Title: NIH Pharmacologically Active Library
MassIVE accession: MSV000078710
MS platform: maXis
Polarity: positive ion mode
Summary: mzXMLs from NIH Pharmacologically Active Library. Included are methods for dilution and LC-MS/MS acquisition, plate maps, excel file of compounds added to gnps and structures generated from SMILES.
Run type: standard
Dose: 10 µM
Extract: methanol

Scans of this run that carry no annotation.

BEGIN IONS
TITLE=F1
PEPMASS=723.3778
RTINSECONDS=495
216.9240 5
439.2015 6
495.2770 13
551.3176 11
608.3829 10
685.4355 100
686.4440 44
687.4286 10
720.4953 6
720.7945 5
721.1365 6
721.4815 7
721.5565 5
723.3768 30
END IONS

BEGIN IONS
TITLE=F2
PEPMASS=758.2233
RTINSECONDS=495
147.0674 33
149.0472 100
221.0840 71
225.0407 39
281.0517 64
282.0522 46
285.0155 31
299.0591 57
300.0649 64
326.9613 39
341.0206 55
344.9796 43
415.0379 36
475.0076 37
END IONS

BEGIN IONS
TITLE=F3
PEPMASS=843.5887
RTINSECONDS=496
219.1791 22
226.9420 16
227.0260 13
239.9561 13
679.5316 13
685.4069 18
728.5120 19
755.4963 100
756.4999 22
757.5167 18
759.4568 16
812.5793 16
841.5428 17
843.5861 25
END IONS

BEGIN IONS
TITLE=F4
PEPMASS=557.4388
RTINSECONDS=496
164.1116 8
295.2398 9
354.3363 9
365.2805 9
375.3455 9
428.2245 9
442.4259 9
447.3711 9
493.2299 11
519.3710 11
554.4568 9
555.3070 8
555.4611 12
557.4351 100
END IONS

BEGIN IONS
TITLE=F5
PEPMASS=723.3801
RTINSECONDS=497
135.0618 5
313.2095 5
440.2089 9
447.5269 5
462.3460 5
551.3179 13
685.4360 100
686.4290 16
687.4445 8
721.0010 5
721.1414 5
721.4520 5
721.4977 6
723.3750 45
END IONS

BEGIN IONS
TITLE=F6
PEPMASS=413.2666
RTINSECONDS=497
102.0549 40
123.1317 40
151.0648 43
159.0995 36
186.0890 38
230.1373 46
244.0864 38
270.1386 45
301.2548 54
384.3445 46
386.1728 46
398.3503 100
410.3267 36
410.3831 37
END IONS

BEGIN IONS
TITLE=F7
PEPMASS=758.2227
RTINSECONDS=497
147.0646 51
149.0446 37
221.0810 51
225.0417 37
281.0536 75
285.0092 28
299.0601 100
341.0210 53
342.0260 35
344.9770 30
355.0707 50
359.0264 52
415.0313 38
429.0859 45
END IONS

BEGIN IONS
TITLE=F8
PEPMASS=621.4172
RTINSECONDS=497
125.0027 22
163.1213 18
164.1218 18
216.9298 20
228.9884 17
331.0036 17
340.3529 27
518.3613 22
579.3594 17
613.9801 17
618.4783 17
619.3950 47
619.7587 18
621.4142 100
END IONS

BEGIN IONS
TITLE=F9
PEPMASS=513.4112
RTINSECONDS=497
101.0520 9
105.0707 9
169.1004 9
184.8855 8
255.2180 9
268.0980 9
290.2918 9
316.0939 8
433.1313 9
463.4208 11
469.3997 9
497.4380 10
510.3628 13
513.4139 100
END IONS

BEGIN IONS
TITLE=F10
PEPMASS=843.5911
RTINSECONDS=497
117.9337 24
181.0975 24
222.2324 23
243.1331 30
261.1469 28
313.8333 25
425.3381 25
453.3561 30
460.8793 24
727.4780 27
735.9469 23
755.5001 100
756.4913 98
757.5015 37
END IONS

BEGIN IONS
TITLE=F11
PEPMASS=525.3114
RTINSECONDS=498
125.1184 17
163.0907 16
184.8908 16
215.1861 16
253.8810 16
263.1221 17
294.1532 16
298.3461 15
420.7203 16
441.8188 16
476.2806 18
483.3607 16
523.4118 29
525.3091 100
END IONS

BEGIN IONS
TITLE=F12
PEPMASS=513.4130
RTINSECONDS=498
123.1206 11
124.0875 10
177.0518 9
189.1613 8
201.0784 9
318.7883 8
331.1808 10
331.7642 8
359.0837 9
377.3337 8
464.4579 8
475.2951 8
511.3963 23
513.4106 100
END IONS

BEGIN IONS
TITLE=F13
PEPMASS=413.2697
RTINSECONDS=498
121.0906 74
124.9025 55
132.9903 62
161.0232 70
170.0904 68
172.1106 67
185.1345 55
188.1062 65
244.1049 56
244.1640 59
385.3360 88
410.3856 100
410.4433 56
411.3784 70
END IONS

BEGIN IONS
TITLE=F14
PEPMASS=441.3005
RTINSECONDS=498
110.1513 46
134.1012 61
157.0999 44
160.1254 43
200.1396 48
217.1730 53
269.2265 51
326.1439 56
381.1670 50
391.3303 56
403.1975 43
427.3926 43
439.3035 43
439.3611 100
END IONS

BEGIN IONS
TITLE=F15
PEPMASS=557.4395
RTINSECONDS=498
108.0889 20
121.0687 22
170.9715 23
223.0668 27
316.3167 22
333.1287 21
431.4096 28
442.3167 21
472.2583 25
499.4034 21
519.3599 33
555.3668 23
555.4612 83
557.4453 100
END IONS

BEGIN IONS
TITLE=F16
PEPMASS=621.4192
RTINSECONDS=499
96.8627 16
107.0815 19
122.0914 17
164.1089 16
184.8854 17
311.2975 20
331.2098 17
343.0679 16
413.3516 16
441.8104 17
449.1744 20
538.3429 19
619.3853 35
621.4138 100
END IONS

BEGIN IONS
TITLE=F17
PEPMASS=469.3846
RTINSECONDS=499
103.0627 10
129.9870 9
133.1006 11
160.1859 9
186.0922 10
213.0659 9
224.2426 9
280.1745 9
322.1844 9
341.8269 11
395.3196 9
410.3871 10
453.3391 10
469.3853 100
END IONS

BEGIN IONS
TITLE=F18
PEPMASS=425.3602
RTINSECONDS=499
127.9280 15
150.9376 20
164.9847 13
172.1081 14
183.1172 15
211.1210 18
213.1404 14
214.1189 15
215.1832 13
242.1626 15
255.1321 14
268.1207 15
357.1592 16
425.3597 100
END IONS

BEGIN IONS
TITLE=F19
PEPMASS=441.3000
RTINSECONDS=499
129.9983 68
135.1149 74
165.0818 79
172.1133 76
177.1631 71
199.1611 70
242.8441 76
277.2108 74
319.2367 80
352.6711 79
392.2115 74
407.2563 68
439.2823 91
439.3610 100
END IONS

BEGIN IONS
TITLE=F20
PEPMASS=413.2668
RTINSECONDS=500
107.0857 100
121.1016 75
140.9819 62
159.1096 71
173.1384 64
185.1138 81
186.0904 74
187.0868 72
189.9643 67
263.1060 81
267.7526 80
286.2031 68
331.1411 80
411.3806 96
END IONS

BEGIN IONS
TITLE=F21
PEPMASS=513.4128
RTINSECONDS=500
95.0865 28
158.9715 28
169.1030 31
173.1358 27
182.1113 30
205.1773 28
243.2072 29
300.2849 28
399.7840 28
426.2744 27
495.4601 28
509.4296 28
511.3899 50
513.4091 100
END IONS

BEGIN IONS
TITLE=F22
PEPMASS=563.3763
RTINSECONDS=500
122.0980 18
171.1043 15
184.8936 15
211.0950 14
233.2182 14
251.1675 14
283.2812 14
310.3000 14
333.3069 14
454.3100 19
462.2261 15
523.4426 14
561.3831 38
563.3769 100
END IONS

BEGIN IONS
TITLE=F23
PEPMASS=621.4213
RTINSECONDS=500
58.8910 10
122.1002 13
186.1243 12
244.8519 10
272.0687 11
471.3248 11
497.1494 11
577.4399 10
608.7096 11
617.0646 10
618.4872 13
619.3964 25
619.4340 17
621.4192 100
END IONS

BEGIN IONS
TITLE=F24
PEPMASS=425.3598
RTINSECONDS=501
96.1180 21
142.9597 21
159.0946 21
182.8857 23
198.1261 23
199.0938 30
217.1615 24
253.2030 20
262.2127 23
280.1147 20
283.0938 19
377.2915 21
423.3702 20
425.3585 100
END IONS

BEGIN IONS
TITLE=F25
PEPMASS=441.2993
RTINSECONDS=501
102.8729 49
147.0724 61
162.0047 49
167.0543 51
204.1751 58
217.0999 56
285.2578 49
294.2217 49
335.1664 60
352.6899 49
353.6736 61
396.3018 49
426.2335 54
439.3043 100
END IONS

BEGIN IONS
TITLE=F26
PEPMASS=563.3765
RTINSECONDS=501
139.0789 18
141.0623 20
224.0788 17
225.0451 17
310.3079 31
410.3872 19
454.5011 18
503.9714 18
518.9416 25
523.3953 28
561.2762 22
561.3547 22
561.3917 41
563.3748 100
END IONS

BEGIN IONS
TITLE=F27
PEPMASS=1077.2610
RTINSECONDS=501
223.0673 56
269.9686 45
285.0141 45
340.9738 46
355.0649 68
356.0673 71
357.0672 35
359.0309 45
360.0290 40
373.0960 53
374.0973 40
429.0956 36
431.0972 60
1077.2598 100
END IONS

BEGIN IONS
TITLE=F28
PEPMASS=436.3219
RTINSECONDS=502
337.1966 3
351.2151 6
352.2189 3
364.2250 10
366.2359 3
380.2579 18
381.2619 4
382.2649 3
406.2717 7
407.2774 3
420.2890 10
421.2943 7
422.3008 3
436.3205 100
END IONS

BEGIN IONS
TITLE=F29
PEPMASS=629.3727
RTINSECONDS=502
117.0578 12
123.1008 13
135.0066 13
289.1467 12
333.2161 12
379.2694 12
402.1873 11
521.4654 15
529.4539 11
626.3511 15
627.2531 18
627.4026 14
627.8713 12
629.3710 100
END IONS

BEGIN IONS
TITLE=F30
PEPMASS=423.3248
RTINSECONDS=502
156.8656 4
159.0770 4
202.1326 6
218.1715 4
308.8816 4
351.2264 5
391.2578 9
392.2574 5
393.2719 5
394.2836 5
407.2940 26
408.2986 4
420.2867 4
423.3256 100
END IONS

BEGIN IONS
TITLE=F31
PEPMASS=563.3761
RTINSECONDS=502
167.1751 16
169.9062 13
175.1529 14
240.1379 18
250.1497 13
299.3131 13
308.2557 15
346.7718 12
494.3488 12
518.3432 15
521.3636 15
561.3450 16
561.3899 19
563.3781 100
END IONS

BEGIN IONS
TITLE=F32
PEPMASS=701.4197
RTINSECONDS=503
149.0451 55
211.0247 46
223.0612 46
224.0712 56
225.0610 52
226.9547 44
267.0349 100
281.0456 69
283.0442 46
299.0680 55
311.2987 45
645.3650 84
646.3619 59
701.4193 80
END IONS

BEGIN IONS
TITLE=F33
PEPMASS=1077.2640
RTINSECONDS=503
113.9711 25
149.0455 24
223.0754 23
268.9851 28
269.9718 24
281.0520 36
283.0703 25
299.0654 31
355.0696 52
356.0681 35
357.0628 34
361.0276 29
369.1975 23
1077.2662 100
END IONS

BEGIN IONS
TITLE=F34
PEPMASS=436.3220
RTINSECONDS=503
324.1974 2
351.2169 6
352.2234 1
364.2244 3
365.2297 2
380.2586 14
381.2605 4
404.2597 1
406.2756 5
407.2823 2
420.2911 10
421.2945 8
422.2992 2
436.3209 100
END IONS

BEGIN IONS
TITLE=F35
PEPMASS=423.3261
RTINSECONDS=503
203.1443 3
226.1643 3
236.0963 4
237.1157 3
353.7409 3
361.2227 3
377.2496 6
391.2607 11
392.2692 3
393.2725 6
394.2710 5
407.2950 24
408.2949 7
423.3251 100
END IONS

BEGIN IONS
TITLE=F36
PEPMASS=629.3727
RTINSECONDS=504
209.1506 10
223.0669 13
284.8008 10
315.2982 12
417.0668 10
481.2760 10
538.3340 11
542.6187 11
609.4220 10
609.4711 10
616.9575 10
626.8939 14
627.4897 10
629.3712 100
END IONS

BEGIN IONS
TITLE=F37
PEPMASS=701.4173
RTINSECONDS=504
105.8535 30
207.0231 38
226.9548 30
281.0528 40
283.0322 90
286.0573 33
320.8640 33
380.2003 34
462.3161 35
500.4077 34
645.3654 100
646.3759 48
698.4281 30
701.4209 93
END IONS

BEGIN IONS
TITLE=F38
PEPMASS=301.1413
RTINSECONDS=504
123.0942 32
161.0587 34
185.1222 32
195.1086 32
198.1270 38
204.1773 31
212.2339 100
242.1809 38
242.2026 37
246.1461 35
267.0139 34
272.1673 38
281.1815 38
299.2087 45
END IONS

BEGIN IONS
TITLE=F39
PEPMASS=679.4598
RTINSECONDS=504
95.0846 14
136.0164 14
185.8964 14
215.0811 15
327.0826 15
359.0349 16
383.1354 21
439.2051 21
495.2668 22
496.2614 18
552.3365 17
607.3885 34
648.3582 17
679.4624 100
END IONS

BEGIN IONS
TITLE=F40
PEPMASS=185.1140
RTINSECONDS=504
100.9540 39
117.0621 35
120.9550 47
130.0636 44
130.9509 52
137.1352 35
142.0450 54
142.0758 42
144.0875 47
155.0621 100
169.0750 43
170.1061 41
172.0977 42
182.0952 47
END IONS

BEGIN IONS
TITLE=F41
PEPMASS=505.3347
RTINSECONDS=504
121.0995 19
139.1165 17
178.1101 17
221.2603 18
226.1572 21
269.0830 19
277.1247 21
421.0065 21
463.3076 19
465.3181 17
475.3649 18
503.3311 28
503.4295 34
505.3308 100
END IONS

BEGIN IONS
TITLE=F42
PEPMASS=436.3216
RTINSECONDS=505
119.0819 6
140.0758 6
181.9206 6
185.8918 9
218.1802 7
262.0868 7
375.2220 7
380.2615 33
381.2611 16
405.2944 6
420.2947 13
420.3531 7
421.3025 17
436.3211 100
END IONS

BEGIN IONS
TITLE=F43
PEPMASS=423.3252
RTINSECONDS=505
65.0208 45
116.0671 42
176.1578 45
221.0649 42
235.2926 39
247.1149 79
273.1300 40
348.2038 39
366.2332 44
370.2498 63
381.2817 41
407.2810 53
408.2804 100
423.3224 84
END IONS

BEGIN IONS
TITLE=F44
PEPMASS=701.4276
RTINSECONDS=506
225.0464 30
228.1548 27
269.0307 29
281.0507 40
283.0321 30
285.0464 34
329.6542 26
428.9371 28
461.3357 44
462.3215 30
549.3290 26
564.2773 27
645.3712 100
646.3721 40
END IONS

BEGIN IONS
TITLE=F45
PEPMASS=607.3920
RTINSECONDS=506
251.0601 34
327.0774 60
383.1418 57
439.1936 55
440.1942 34
495.2624 100
496.2711 98
497.2577 39
551.3331 37
552.3250 32
566.4257 30
604.8461 29
605.4021 71
605.6198 29
END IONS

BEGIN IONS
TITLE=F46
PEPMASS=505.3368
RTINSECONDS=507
95.0845 19
117.0922 17
132.0852 18
160.1304 20
245.2288 17
263.2610 20
306.1521 19
314.2317 19
325.2818 17
465.2991 25
503.3163 27
503.4214 59
503.4741 18
505.3343 100
END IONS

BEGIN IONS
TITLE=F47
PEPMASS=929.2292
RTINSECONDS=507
133.9330 38
223.0638 34
268.0066 71
277.1808 32
300.0916 32
341.0214 31
355.0708 38
357.0682 47
358.0754 32
371.3765 36
431.0884 31
903.6462 32
925.6454 47
929.2172 100
END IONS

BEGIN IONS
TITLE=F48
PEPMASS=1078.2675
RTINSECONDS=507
94.0529 21
223.0579 22
268.9915 27
299.0590 33
326.2158 22
342.0171 30
355.0622 48
357.0624 43
361.0362 24
506.1224 22
553.5072 22
563.4171 23
736.0869 24
1078.2649 100
END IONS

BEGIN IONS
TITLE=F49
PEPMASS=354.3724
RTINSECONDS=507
108.8580 44
159.1597 34
186.1243 48
232.1737 34
238.1741 37
251.0917 40
254.1411 34
280.1844 37
284.2868 41
285.3047 44
296.3042 35
307.2500 38
340.2543 43
354.3692 100
END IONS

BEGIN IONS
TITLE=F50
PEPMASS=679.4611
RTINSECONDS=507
251.0444 22
278.9199 22
383.1422 22
439.1999 34
495.2704 59
551.3238 44
607.3961 64
609.5023 27
646.0541 28
653.7205 23
664.4626 23
677.4521 32
677.4646 35
679.4592 100
END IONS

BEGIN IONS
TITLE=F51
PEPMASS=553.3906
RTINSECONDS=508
80.0515 17
129.9878 17
185.1265 18
371.2042 17
412.1914 18
510.3687 18
528.4698 18
537.4044 20
550.6212 41
551.2762 19
551.3541 36
551.4282 18
551.6199 27
553.3909 100
END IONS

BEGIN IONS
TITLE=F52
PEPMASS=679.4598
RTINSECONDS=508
122.0942 23
265.9677 16
283.1708 16
321.3134 17
351.2112 15
439.1933 25
472.7778 15
495.2639 35
496.2713 21
497.2605 23
499.2908 15
677.4501 36
677.4855 20
679.4530 100
END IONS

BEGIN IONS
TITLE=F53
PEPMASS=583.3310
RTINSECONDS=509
184.8900 11
204.0643 14
219.1694 10
223.1207 12
233.0057 11
259.2466 10
316.3030 10
339.9495 12
393.2493 10
402.0520 10
442.2254 13
498.2933 12
581.3577 23
583.3282 100
END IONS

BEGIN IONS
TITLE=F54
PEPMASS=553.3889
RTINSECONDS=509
123.1208 31
129.9985 31
137.1330 36
241.0983 32
267.0044 30
385.4656 36
496.3072 34
548.8168 39
550.6253 44
551.2767 44
551.3199 31
551.3632 41
551.6321 83
553.3911 100
END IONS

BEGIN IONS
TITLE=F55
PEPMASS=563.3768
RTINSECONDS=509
158.9608 14
226.9499 16
243.1330 14
337.1106 14
390.1493 15
393.1654 23
449.0359 15
449.2204 48
525.8519 14
560.3741 14
560.4504 25
561.3912 26
561.8600 15
563.3752 100
END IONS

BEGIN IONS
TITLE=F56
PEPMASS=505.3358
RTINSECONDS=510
83.0621 11
143.0502 11
145.1000 10
165.1460 12
189.1617 11
213.1505 12
231.2167 13
233.1972 12
245.2354 13
307.1842 11
463.2975 19
503.3190 12
503.4250 29
505.3287 100
END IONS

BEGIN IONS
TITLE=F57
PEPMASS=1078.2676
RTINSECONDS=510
219.0398 27
228.0559 30
299.0603 39
321.1531 29
355.0686 65
356.0675 38
357.0702 30
360.0378 30
361.0292 32
371.1048 38
429.1013 47
431.0991 42
1075.1519 29
1078.2700 100
END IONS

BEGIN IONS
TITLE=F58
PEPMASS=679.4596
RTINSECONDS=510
63.0287 12
107.0693 13
122.0960 15
153.0948 13
161.8605 14
187.1523 13
396.1555 13
439.1937 31
551.3280 14
663.4598 17
676.4794 19
677.4594 28
677.4756 17
679.4560 100
END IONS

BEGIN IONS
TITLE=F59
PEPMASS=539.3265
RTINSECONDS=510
133.1007 4
225.1677 4
435.1513 4
441.2157 14
442.2199 8
447.2537 4
492.4969 4
497.2055 4
497.2764 100
498.2827 35
499.2860 11
537.3430 6
537.3851 4
539.3197 11
END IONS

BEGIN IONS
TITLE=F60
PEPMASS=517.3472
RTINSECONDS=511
114.0966 19
121.1040 19
147.1128 27
158.9717 20
251.0457 100
252.0511 31
307.1083 63
321.2530 22
363.1743 70
364.1778 45
421.2356 20
515.3588 54
515.4296 46
517.3448 23
END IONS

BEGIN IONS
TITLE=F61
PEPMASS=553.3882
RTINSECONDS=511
179.0092 29
227.1252 30
271.1440 28
311.2124 28
355.1539 30
469.3355 33
513.4073 31
550.3705 32
550.6216 100
551.3701 68
551.4183 39
551.6255 81
551.7000 29
553.3929 59
END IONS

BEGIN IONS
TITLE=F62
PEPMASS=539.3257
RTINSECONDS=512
122.1046 7
139.1493 6
258.1515 5
385.1604 11
389.2333 6
441.2223 21
442.2231 10
443.2226 6
497.2798 100
498.2771 28
499.2777 9
537.3321 12
537.3863 11
539.3250 8
END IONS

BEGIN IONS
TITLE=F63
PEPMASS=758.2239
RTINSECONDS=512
147.0660 45
149.0448 53
221.0848 41
225.0448 37
281.0504 64
282.0483 38
285.0112 30
299.0623 100
300.0681 34
326.9680 39
341.0112 39
344.9808 38
359.0280 78
415.0323 69
END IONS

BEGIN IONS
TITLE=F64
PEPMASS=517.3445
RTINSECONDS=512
147.1145 42
151.1497 49
154.0194 52
184.8924 43
251.0409 93
307.1059 68
363.1659 78
453.7502 49
475.2953 44
477.3043 50
479.3237 43
514.4284 48
515.3754 42
515.4277 100
END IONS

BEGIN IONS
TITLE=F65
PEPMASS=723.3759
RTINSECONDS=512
107.9734 21
122.1002 21
225.0480 19
261.1487 27
262.1513 26
397.2704 34
529.2981 21
612.9250 19
685.4338 100
686.4404 33
720.4865 24
721.4850 40
721.5878 22
723.3772 92
END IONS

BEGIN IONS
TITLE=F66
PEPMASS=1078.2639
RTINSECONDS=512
226.9538 25
281.0549 19
282.0514 19
285.0168 31
292.9019 23
299.0616 29
355.0701 40
371.0960 21
429.0879 26
430.0605 17
433.0691 18
587.3774 18
672.8497 20
1078.2601 100
END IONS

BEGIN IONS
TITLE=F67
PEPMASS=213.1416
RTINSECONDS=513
114.0922 46
137.9522 39
141.0740 40
156.0807 71
157.0900 46
169.0746 38
170.0950 50
171.0998 46
172.1081 38
183.0900 100
184.1017 46
196.1085 77
198.1120 46
211.1219 73
END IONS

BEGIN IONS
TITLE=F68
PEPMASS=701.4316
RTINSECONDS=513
157.1274 11
186.8200 11
187.0701 12
208.0352 10
215.1306 11
228.1506 10
243.1332 25
281.2215 11
354.2201 11
644.2898 11
645.3554 18
665.4668 11
699.4922 13
701.4317 100
END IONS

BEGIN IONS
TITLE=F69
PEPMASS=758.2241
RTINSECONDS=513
147.0675 45
149.0448 62
167.0581 60
221.0858 56
225.0395 37
239.0947 34
281.0496 100
299.0638 61
300.0598 53
301.0536 39
355.0686 36
356.0692 36
359.0269 67
415.0341 43
END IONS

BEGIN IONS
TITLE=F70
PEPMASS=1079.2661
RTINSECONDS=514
210.0091 22
223.1055 24
267.8763 20
283.0468 19
299.0581 20
341.0251 20
355.0739 28
357.0789 37
446.1105 22
446.1383 19
901.9600 19
993.6098 20
1077.2548 100
1079.2686 93
END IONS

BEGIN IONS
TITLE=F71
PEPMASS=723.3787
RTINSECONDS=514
151.9712 20
184.8936 22
218.0803 21
225.0599 19
313.1742 19
335.3010 20
397.2808 30
495.2450 32
663.8658 22
665.5438 19
685.4351 100
686.4416 32
720.9581 20
721.5065 46
END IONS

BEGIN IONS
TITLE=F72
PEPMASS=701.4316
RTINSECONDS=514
158.9653 5
187.1196 5
207.0353 5
211.0244 6
244.1425 6
288.0481 6
437.3086 6
474.3503 7
511.3168 6
574.3644 5
645.3747 6
659.7756 6
699.4794 10
701.4296 100
END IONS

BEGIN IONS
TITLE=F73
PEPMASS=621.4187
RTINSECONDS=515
102.0931 8
117.0880 8
123.0920 8
282.9466 8
304.2818 9
362.1607 8
403.1541 8
519.3137 7
569.4002 11
578.4403 8
588.0776 8
604.4406 8
619.4056 17
621.4155 100
END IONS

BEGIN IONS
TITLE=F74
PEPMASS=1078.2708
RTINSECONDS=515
265.9581 22
281.0457 27
283.0412 46
343.0089 21
353.1013 23
355.0681 95
356.0632 31
356.0928 25
357.0540 35
357.0766 30
360.0654 22
372.1121 30
417.0304 25
1078.2688 100
END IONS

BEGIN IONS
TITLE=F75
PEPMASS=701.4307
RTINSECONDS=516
180.8593 4
197.9777 4
225.0454 3
226.9533 5
255.2340 3
264.0433 3
267.0335 3
326.7915 3
505.5232 4
535.4520 4
577.3877 4
645.3738 8
676.2775 3
701.4287 100
END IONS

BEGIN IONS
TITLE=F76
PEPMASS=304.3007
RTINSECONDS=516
68.9198 30
91.0538 31
120.9857 23
149.1215 24
173.1149 24
185.1022 27
186.0593 29
186.0892 22
197.1021 26
212.2362 100
241.2342 23
256.1697 26
263.1321 23
302.2092 34
END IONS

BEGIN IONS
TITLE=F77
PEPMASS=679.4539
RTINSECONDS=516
172.1056 17
177.1553 19
383.1517 16
399.1344 24
455.1991 30
456.2111 22
495.2565 17
511.2567 69
512.2669 19
567.3207 38
568.3275 22
624.3915 33
677.4504 37
679.4581 100
END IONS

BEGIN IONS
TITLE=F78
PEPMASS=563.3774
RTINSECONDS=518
95.9912 9
122.0935 8
129.9845 11
158.9615 12
163.1467 8
458.4684 9
459.3211 8
521.3779 8
521.4165 9
559.3949 10
560.5291 11
561.3803 25
561.4186 9
563.3743 100
END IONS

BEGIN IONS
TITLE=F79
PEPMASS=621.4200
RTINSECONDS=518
129.9903 10
189.0766 10
311.2880 10
333.1907 12
433.7322 10
455.1725 12
471.3681 10
573.3701 12
579.4471 12
586.1001 11
606.5952 10
619.4115 11
619.4360 13
621.4175 100
END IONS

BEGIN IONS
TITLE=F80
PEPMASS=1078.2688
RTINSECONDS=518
149.0486 26
223.0729 33
224.0639 26
231.0259 28
285.0014 28
286.0145 33
300.0665 26
355.0787 53
356.0791 42
357.0596 32
360.0199 46
431.0835 37
433.2971 26
1078.2607 100
END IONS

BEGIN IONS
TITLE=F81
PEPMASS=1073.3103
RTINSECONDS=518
149.0422 23
266.9937 24
281.0492 59
299.0590 41
341.0146 30
343.0010 38
355.0712 100
357.0678 47
359.0309 43
360.0269 22
371.0977 37
373.1086 25
429.0873 60
431.0871 23
END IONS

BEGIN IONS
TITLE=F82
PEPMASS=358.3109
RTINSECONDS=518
109.1012 20
158.1470 18
170.1061 19
172.0820 20
173.0860 18
174.0956 19
230.1573 34
231.1569 35
245.1833 20
246.1937 19
328.2646 28
341.0473 22
342.2791 54
358.3113 100
END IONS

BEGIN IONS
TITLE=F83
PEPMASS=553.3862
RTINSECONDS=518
123.0345 36
129.9842 32
168.9529 34
226.1661 37
298.3532 46
305.1989 34
313.1831 54
381.2838 30
511.3944 49
550.6301 100
551.3445 43
551.3721 48
551.4187 52
551.6283 34
END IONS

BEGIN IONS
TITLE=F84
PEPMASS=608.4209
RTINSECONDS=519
69.9330 3
221.0814 5
239.0967 8
265.0195 4
266.9979 5
281.0545 7
285.0108 12
299.0604 5
327.9743 4
355.0718 8
356.0713 4
606.4150 4
606.4576 5
608.4190 100
END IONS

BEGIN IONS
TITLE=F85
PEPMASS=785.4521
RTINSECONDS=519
122.0970 14
131.0762 10
158.9657 9
200.1445 18
249.1665 10
302.8562 9
443.6657 9
552.3292 12
647.5270 9
663.4447 12
782.1821 16
783.1753 15
783.5187 9
785.4525 100
END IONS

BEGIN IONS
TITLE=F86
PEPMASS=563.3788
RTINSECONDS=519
133.1074 12
158.9715 11
242.9620 11
261.2144 11
345.1872 11
405.3145 14
429.3082 12
451.2358 11
508.0945 12
522.3677 11
560.3782 15
561.3890 28
561.4365 14
563.3760 100
END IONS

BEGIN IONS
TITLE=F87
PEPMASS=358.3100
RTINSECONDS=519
117.1008 16
131.0625 22
182.0939 20
198.1259 17
210.1294 16
234.1461 19
258.0971 16
258.2018 18
312.1817 16
329.3471 16
342.2699 36
342.3495 16
355.3297 19
358.3128 100
END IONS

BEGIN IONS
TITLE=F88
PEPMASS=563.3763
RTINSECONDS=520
122.0947 20
149.1335 13
158.9657 19
282.2930 13
283.1807 13
339.1265 12
343.1343 12
355.1571 12
387.2685 13
396.2025 12
451.2437 23
521.3792 20
561.3912 30
563.3747 100
END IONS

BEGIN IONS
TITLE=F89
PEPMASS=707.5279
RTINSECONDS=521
107.0739 16
122.0967 100
123.0953 16
363.1906 12
418.2510 24
474.3086 29
475.2878 10
530.3799 27
531.3740 12
586.4354 26
587.4346 10
669.4194 17
670.4441 11
705.5117 10
END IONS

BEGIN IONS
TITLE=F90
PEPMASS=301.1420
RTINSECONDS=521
91.0548 85
154.0688 42
160.1128 33
176.1393 39
183.1091 40
185.1225 57
198.1204 28
200.1313 30
212.1141 33
212.2380 100
218.0509 43
251.9092 33
285.1333 38
299.2166 29
END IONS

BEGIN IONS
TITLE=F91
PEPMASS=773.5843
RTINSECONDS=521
161.1344 17
181.2019 17
185.9587 15
188.8495 16
192.1726 20
203.1411 32
219.1749 100
220.1848 37
249.8916 15
355.0661 21
359.0227 18
415.0327 20
771.4918 32
773.5911 78
END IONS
